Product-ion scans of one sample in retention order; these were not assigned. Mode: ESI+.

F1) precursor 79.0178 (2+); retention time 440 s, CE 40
52.317	2
56.965	100
57.753	1
60.045	3
61.040	3
67.510	36
76.515	50
85.520	3
88.023	2
105.874	1
130.884	1
136.512	1
152.850	1
157.242	2

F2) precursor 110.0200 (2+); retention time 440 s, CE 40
56.965	6
72.937	5
76.515	6
77.999	3
86.006	4
87.004	100
87.506	5
88.004	3
88.023	4
90.948	3
96.009	27
97.010	4
113.963	29
131.974	21

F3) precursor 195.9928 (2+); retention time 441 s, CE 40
51.940	39
72.937	31
83.930	38
84.960	28
113.964	57
126.972	31
131.974	100
139.122	32
149.962	53
154.942	36
172.952	55
190.922	31
247.930	29
252.905	28

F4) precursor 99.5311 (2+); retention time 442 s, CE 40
56.965	100
67.510	38
72.937	5
76.515	77
79.018	9
85.520	16
86.018	6
87.004	38
88.023	42
96.010	6
97.009	5
97.029	4
113.964	18
131.975	9

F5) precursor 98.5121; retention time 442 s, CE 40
56.965	76
57.045	3
60.045	2
71.049	4
72.917	2
72.937	17
77.999	2
79.018	11
87.004	100
88.023	12
90.947	11
92.077	2
96.009	27
97.010	2

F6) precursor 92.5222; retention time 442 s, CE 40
56.965	7
58.054	6
58.961	7
60.958	100
90.019	7

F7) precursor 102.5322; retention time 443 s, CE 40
56.965	100
60.045	2
61.040	3
70.013	2
77.017	2
79.018	23
88.023	30
97.029	4

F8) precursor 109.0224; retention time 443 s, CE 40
72.937	6
77.999	5
86.006	12
87.004	100
90.948	4
95.012	3
96.009	28

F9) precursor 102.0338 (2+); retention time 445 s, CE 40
56.965	100
58.505	9
60.045	3
61.040	2
67.510	46
70.013	3
76.515	54
79.018	25
85.521	7
88.023	36
88.525	3
97.029	5

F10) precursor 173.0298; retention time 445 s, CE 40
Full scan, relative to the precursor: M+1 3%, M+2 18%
60.987	3
71.929	14
72.937	3
89.940	15
90.903	23
97.008	10
99.003	47
107.950	17
122.019	100
125.961	20
130.966	10
148.977	39
149.941	13
150.014	64

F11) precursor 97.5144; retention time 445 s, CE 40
50.061	3
56.050	48
56.965	57
72.937	13
77.999	5
86.007	7
87.004	100
90.948	15
96.009	20

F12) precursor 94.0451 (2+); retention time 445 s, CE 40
50.516	3
59.521	20
62.024	3
68.527	17
69.027	3
71.029	100
71.530	13
72.028	7
80.034	52
80.535	7
81.033	3
82.537	5
100.024	4
118.035	3

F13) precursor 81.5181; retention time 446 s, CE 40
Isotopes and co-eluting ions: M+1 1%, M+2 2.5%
56.965	100
71.029	7

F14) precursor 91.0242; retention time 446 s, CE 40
56.965	100
68.012	1
72.080	1
77.017	2
79.018	7
86.018	1
88.023	13

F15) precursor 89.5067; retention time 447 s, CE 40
56.965	100
72.044	1
72.081	2
72.937	1
74.975	2
79.018	11
87.004	5

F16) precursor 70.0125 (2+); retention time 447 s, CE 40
51.176	14
56.965	100
60.064	11
66.774	11
76.515	17
116.902	15

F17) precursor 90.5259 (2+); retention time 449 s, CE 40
56.965	100
58.505	9
66.103	1
67.510	54
76.515	61
79.018	11
85.521	9
88.023	8
130.803	1
135.598	1
153.933	1
168.019	1
179.687	1

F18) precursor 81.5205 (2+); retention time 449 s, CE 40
50.516	3
56.030	3
56.965	100
57.300	3
58.505	4
67.510	47
71.029	4
74.321	3
76.515	54
85.520	3
129.563	3
138.483	3
155.842	3

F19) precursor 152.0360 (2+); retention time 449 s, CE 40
56.965	71
91.054	29
94.065	9
100.024	9
105.003	10
115.023	100
116.031	15
118.035	11
119.049	25
128.019	10
129.020	82
138.026	35
193.018	25
211.026	28

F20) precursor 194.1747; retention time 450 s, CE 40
58.065	19
71.882	9
107.049	39
135.044	100

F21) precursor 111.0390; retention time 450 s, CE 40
56.965	45
72.937	11
77.013	11
77.999	4
79.018	11
86.018	5
87.004	100
88.004	13
88.023	21
90.948	8
96.009	27
97.010	29
98.007	5
108.958	4

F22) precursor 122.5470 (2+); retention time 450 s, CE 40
56.965	94
58.505	10
67.510	47
70.013	7
74.975	2
76.515	46
79.018	88
79.520	3
85.521	5
88.023	100
88.525	4
90.526	4
97.029	7
99.531	4

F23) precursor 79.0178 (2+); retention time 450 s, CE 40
52.030	2
56.965	100
58.505	3
60.045	4
61.040	4
67.510	34
72.774	2
74.975	2
76.515	43
76.575	2
85.520	4
88.488	2
101.694	2
120.063	2

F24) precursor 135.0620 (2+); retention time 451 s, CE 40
50.860	24
50.925	24
56.965	62
57.070	29
61.157	24
61.731	23
62.207	28
73.065	38
97.400	23
106.065	46
112.046	41
121.052	100
147.367	24
213.867	25

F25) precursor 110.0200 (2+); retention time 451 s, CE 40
56.965	4
72.937	6
76.515	5
77.999	4
79.018	2
86.006	3
87.004	100
87.505	5
88.004	3
90.948	4
96.009	21
98.512	3
113.963	29
131.974	19

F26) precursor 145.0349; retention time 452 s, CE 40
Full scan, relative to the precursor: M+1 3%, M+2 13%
56.965	5
60.987	4
62.929	15
78.997	9
84.960	25
90.020	3
91.054	1
97.008	32
99.004	5
102.970	6
118.065	1
120.981	3
121.966	27
122.019	100

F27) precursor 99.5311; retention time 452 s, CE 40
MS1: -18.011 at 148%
51.045	4
56.965	100
62.063	4
65.992	4
77.013	8
79.018	6
86.018	5
87.004	36
88.004	5
88.023	25
96.009	6

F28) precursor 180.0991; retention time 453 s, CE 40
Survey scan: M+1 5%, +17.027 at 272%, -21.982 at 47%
54.947	6
56.965	100
58.065	14
78.904	6
111.969	13
116.002	9
125.045	6
129.979	14

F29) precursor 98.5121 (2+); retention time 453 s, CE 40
56.965	78
58.505	4
67.510	22
72.937	12
76.515	39
79.018	9
85.521	9
87.004	100
88.023	19
90.948	10
96.009	21
108.958	5
113.963	49
131.974	37

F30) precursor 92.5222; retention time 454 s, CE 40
56.697	8
58.961	7
60.958	100
65.544	7
69.493	7
69.506	39
73.589	8
74.834	6
77.513	8
78.512	58
81.014	8
87.517	7

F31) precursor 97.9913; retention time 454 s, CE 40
56.050	17
56.965	24
57.045	3
70.906	2
72.937	15
77.999	3
86.007	2
87.004	100
90.947	15
96.009	27

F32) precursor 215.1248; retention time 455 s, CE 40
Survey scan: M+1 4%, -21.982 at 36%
51.591	8
59.640	7
77.716	7
151.938	10
176.511	8
180.540	9
181.299	10
199.377	9
215.125	100

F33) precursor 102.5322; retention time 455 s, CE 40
56.965	100
60.045	1
61.040	3
68.012	1
70.013	2
74.975	1
77.017	1
79.018	23
88.023	32
97.028	4

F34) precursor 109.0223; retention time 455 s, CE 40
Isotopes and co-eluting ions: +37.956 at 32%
72.937	5
77.999	5
86.006	11
87.004	100
90.948	4
96.009	24

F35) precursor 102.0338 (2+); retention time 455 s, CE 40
56.965	100
58.505	12
60.045	4
67.510	44
68.012	1
70.013	1
76.515	50
79.018	27
85.521	9
88.023	42
88.525	1
97.028	4

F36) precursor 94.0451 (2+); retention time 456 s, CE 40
50.516	3
59.521	20
60.022	2
62.024	3
68.527	14
71.029	100
71.530	11
72.028	7
80.034	41
80.535	5
81.033	2
82.537	5
100.024	4
118.035	3

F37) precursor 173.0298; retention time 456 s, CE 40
71.929	4
89.940	4
90.903	7
97.008	4
99.003	14
107.951	5
122.019	30
125.961	6
126.092	5
128.049	17
146.060	100
148.977	10
149.941	4
150.014	19

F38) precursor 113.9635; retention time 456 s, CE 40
60.958	2
62.024	2
67.055	2
68.050	2
71.029	100
72.937	14
73.047	5
80.034	42
89.040	3
90.947	10
91.001	5
91.057	24
100.024	2
108.958	3

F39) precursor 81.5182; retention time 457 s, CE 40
54.034	2
56.965	100
59.952	2
71.029	4

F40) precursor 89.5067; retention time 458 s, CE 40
56.965	100
72.044	1
72.081	3
74.975	2
79.018	9
87.004	6

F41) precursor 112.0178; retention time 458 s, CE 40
56.965	100
77.013	13
79.018	18
86.018	41
88.004	26
88.023	48
89.002	41
97.010	26
98.007	22

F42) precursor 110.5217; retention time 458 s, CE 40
56.965	20
58.971	1
60.045	2
72.937	9
77.999	3
79.018	6
87.004	100
88.004	7
88.023	11
90.948	3
96.009	33
97.010	9
106.015	2
108.958	3

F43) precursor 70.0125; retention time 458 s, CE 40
56.965	100

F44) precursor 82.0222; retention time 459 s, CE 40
56.050	9
56.965	100
58.998	4
59.049	3
71.029	62
74.060	3
74.096	3
77.017	3
80.034	21

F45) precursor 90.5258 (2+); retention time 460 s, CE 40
52.326	2
56.965	100
58.505	3
59.135	2
67.510	46
76.515	54
79.018	8
85.520	13
88.023	12
88.140	1
99.349	1
136.619	2

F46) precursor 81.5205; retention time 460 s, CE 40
56.965	100
57.988	2
71.029	5
79.018	2

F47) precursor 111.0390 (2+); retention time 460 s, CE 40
56.965	35
67.510	17
76.515	34
77.013	5
79.018	18
85.521	17
86.018	11
87.004	100
88.004	16
88.023	29
96.009	36
97.010	22
113.964	41
131.974	24

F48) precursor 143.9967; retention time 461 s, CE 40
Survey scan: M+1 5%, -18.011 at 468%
56.965	39
62.929	12
78.997	6
79.018	27
84.960	100
88.023	34
97.008	27
97.029	2
98.097	4
102.970	25
120.023	16
120.981	15
121.966	19
122.019	63

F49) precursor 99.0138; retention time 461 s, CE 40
56.965	100
72.937	6
79.018	9
79.894	5
87.004	49
88.023	24
90.947	7
96.010	8

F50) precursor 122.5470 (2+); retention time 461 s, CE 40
56.965	87
58.505	9
67.510	42
70.013	7
74.975	2
76.515	46
79.018	83
79.520	3
85.520	5
88.023	100
88.525	4
90.526	4
97.029	9
99.531	3

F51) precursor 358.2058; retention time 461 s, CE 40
142.004	76
225.060	79
274.861	100
279.230	83

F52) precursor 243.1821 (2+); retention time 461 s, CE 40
52.679	5
53.165	6
62.060	8
64.663	5
73.983	5
81.070	19
84.081	7
102.091	100
113.096	7
123.116	31
216.010	4
243.182	20
302.197	8
332.597	5

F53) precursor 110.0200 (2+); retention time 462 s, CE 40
56.965	4
72.937	5
76.515	4
77.999	4
85.521	3
86.007	3
87.004	100
87.506	6
90.948	4
96.009	27
97.010	4
98.512	4
113.963	29
131.974	21

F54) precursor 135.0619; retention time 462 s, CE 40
53.768	74
56.965	97
57.508	79
71.164	100
80.264	75
94.682	87
101.526	69
118.146	82

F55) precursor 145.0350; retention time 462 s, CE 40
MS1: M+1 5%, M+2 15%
56.965	4
60.987	3
62.929	12
78.997	8
84.960	20
97.008	29
98.097	1
99.003	5
102.971	5
104.009	1
120.981	3
121.966	18
122.019	100
145.036	2

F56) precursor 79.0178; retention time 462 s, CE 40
54.407	2
56.965	100
58.505	6
59.491	2
60.045	5
64.851	2
67.510	40
68.084	2
76.515	55

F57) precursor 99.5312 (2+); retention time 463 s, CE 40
56.965	100
58.505	6
67.510	41
69.474	6
76.515	51
79.018	27
83.013	6
85.521	11
87.004	46
88.023	37
88.682	6
96.009	6
113.964	26
131.974	8

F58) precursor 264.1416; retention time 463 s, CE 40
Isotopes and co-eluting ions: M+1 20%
51.212	68
144.626	71
160.071	100
183.166	58
264.143	88

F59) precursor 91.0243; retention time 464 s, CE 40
56.965	100
68.012	2
79.018	5
85.952	1
88.023	6

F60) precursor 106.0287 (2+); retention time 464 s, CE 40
54.230	23
60.045	27
62.065	25
62.232	23
62.392	24
64.016	28
64.955	100
70.360	24
70.489	23
71.505	48
80.510	31
85.192	27
92.018	36
191.058	26

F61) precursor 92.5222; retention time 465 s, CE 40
57.042	7
58.961	12
60.958	100
77.976	7
81.014	12
85.121	9

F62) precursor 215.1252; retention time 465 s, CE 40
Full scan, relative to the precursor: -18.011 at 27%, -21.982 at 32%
65.928	16
90.903	32
139.181	16
149.941	27
151.938	17
177.844	18
215.125	100

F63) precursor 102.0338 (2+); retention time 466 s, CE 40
56.965	100
58.505	13
60.045	5
61.040	1
67.510	46
70.013	4
76.515	44
79.018	30
79.520	1
85.521	4
88.023	32
97.028	2

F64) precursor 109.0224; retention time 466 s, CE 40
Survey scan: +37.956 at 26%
72.937	6
77.999	6
86.007	11
87.004	100
90.948	4
95.012	3
96.009	24

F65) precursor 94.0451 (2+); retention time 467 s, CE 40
50.516	3
59.521	18
60.022	2
62.024	3
68.527	12
71.029	100
71.530	14
72.028	7
80.034	41
80.535	6
81.033	3
82.537	5
100.024	5
118.035	3

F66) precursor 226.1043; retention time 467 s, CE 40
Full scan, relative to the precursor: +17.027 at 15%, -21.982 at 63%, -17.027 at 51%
84.960	100
102.970	11
116.972	32
117.980	7
212.937	8

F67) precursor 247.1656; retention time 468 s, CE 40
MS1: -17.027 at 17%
50.425	12
124.087	100
144.081	26
153.585	11
168.230	10
174.765	10

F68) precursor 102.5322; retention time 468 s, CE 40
56.965	100
61.040	3
68.012	2
70.013	1
74.975	2
77.017	1
79.018	22
88.023	28
97.028	5

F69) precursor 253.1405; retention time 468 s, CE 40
54.327	59
61.792	64
79.278	71
148.111	100
167.755	71
253.138	83

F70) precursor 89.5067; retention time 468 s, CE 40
55.055	2
56.965	100
72.081	4
74.975	2
79.018	10
87.004	4

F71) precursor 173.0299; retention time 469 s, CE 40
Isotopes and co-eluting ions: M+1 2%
71.930	17
89.940	14
90.903	18
90.948	5
97.008	14
99.004	39
107.950	16
122.019	100
125.961	21
130.967	5
146.060	25
148.977	39
149.941	17
150.014	67

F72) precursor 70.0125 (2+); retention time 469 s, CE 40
51.682	22
51.737	17
56.965	100
60.214	24
72.518	22
76.515	29
78.237	23
100.475	26
108.517	24

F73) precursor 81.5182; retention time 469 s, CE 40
56.965	100
71.029	6
79.018	1

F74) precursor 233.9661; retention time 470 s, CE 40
50.271	81
63.645	78
84.960	100
93.478	76
102.506	89
108.262	94
130.414	72
153.770	87

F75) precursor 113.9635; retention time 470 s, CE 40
67.054	2
68.050	2
69.070	7
71.029	100
72.937	12
73.047	6
80.034	54
89.040	2
90.948	6
91.001	2
91.058	23
99.006	2
100.024	6
108.958	3

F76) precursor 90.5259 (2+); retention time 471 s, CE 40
56.965	100
58.505	4
67.510	39
69.373	2
70.224	2
70.228	2
71.615	2
76.515	45
79.018	8
83.662	2
85.520	3
88.023	12
128.204	2
136.695	2

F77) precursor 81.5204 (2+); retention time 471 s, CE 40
56.965	100
60.227	4
67.510	60
76.515	55
157.198	4

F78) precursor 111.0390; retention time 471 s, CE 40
56.965	28
60.045	3
72.937	9
77.013	10
77.999	8
79.018	18
86.018	4
87.004	100
88.004	11
88.023	19
96.010	37
97.010	14
97.029	3
98.007	3

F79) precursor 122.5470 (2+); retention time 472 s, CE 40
56.965	98
58.505	11
67.510	49
70.013	9
74.975	2
76.515	44
79.018	100
79.520	4
85.521	5
88.023	100
88.525	5
90.526	4
97.029	6
99.531	4

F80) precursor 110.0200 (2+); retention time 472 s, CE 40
56.965	3
72.937	4
76.515	4
77.999	4
86.007	3
87.004	100
87.506	4
88.023	3
90.948	4
96.009	27
97.009	4
98.512	3
113.963	28
131.974	19

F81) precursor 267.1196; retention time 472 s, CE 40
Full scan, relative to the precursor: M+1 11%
52.757	17
58.387	15
81.833	16
99.321	15
267.120	100

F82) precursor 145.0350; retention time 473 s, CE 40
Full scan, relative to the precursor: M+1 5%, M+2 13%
56.965	4
60.987	2
62.929	15
78.997	7
84.960	20
97.008	30
99.003	4
102.971	7
104.009	1
120.981	3
121.966	20
122.019	100
123.022	1
145.035	1

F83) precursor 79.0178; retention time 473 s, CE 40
51.527	3
56.965	100
59.782	3
60.045	5
61.040	4
63.998	3
67.510	40
74.975	3
75.614	2
76.515	54
77.067	3

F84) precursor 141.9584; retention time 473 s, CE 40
56.943	12
56.965	41
69.070	4
70.013	4
72.937	11
79.018	69
82.046	3
88.023	100
90.948	3
97.008	22
97.028	3
113.964	6
120.024	32
131.974	4

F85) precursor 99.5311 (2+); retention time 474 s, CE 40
52.068	7
54.138	8
56.965	100
67.510	61
76.515	67
79.018	12
82.210	8
85.521	34
87.004	30
88.023	38
113.964	11
129.417	8
131.350	7
131.974	13

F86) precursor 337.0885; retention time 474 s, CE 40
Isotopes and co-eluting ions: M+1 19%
54.988	79
64.991	72
183.863	80
337.087	100

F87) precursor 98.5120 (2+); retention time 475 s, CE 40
56.965	84
67.510	23
72.045	7
72.937	15
76.515	38
79.018	7
85.520	13
87.004	100
88.023	19
90.948	5
96.009	28
98.512	5
113.963	49
131.974	39

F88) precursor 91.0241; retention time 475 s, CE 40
52.101	2
56.965	100
58.505	4
67.510	40
71.178	2
72.805	2
76.515	53
79.018	4
85.520	11
88.023	10

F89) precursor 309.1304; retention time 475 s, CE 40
68.908	54
199.247	60
280.139	54
309.133	100

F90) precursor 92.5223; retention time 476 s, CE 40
59.294	9
60.958	100
61.336	10
66.187	9
69.506	50
78.511	72

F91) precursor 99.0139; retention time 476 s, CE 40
56.965	100
60.067	7
63.924	8
72.937	15
79.018	12
87.004	57
88.023	14
90.948	8
96.009	13

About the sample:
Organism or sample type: Canis lupus familiaris
Acquired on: Thermo Q Exactive Orbitrap
Material: serum
Sample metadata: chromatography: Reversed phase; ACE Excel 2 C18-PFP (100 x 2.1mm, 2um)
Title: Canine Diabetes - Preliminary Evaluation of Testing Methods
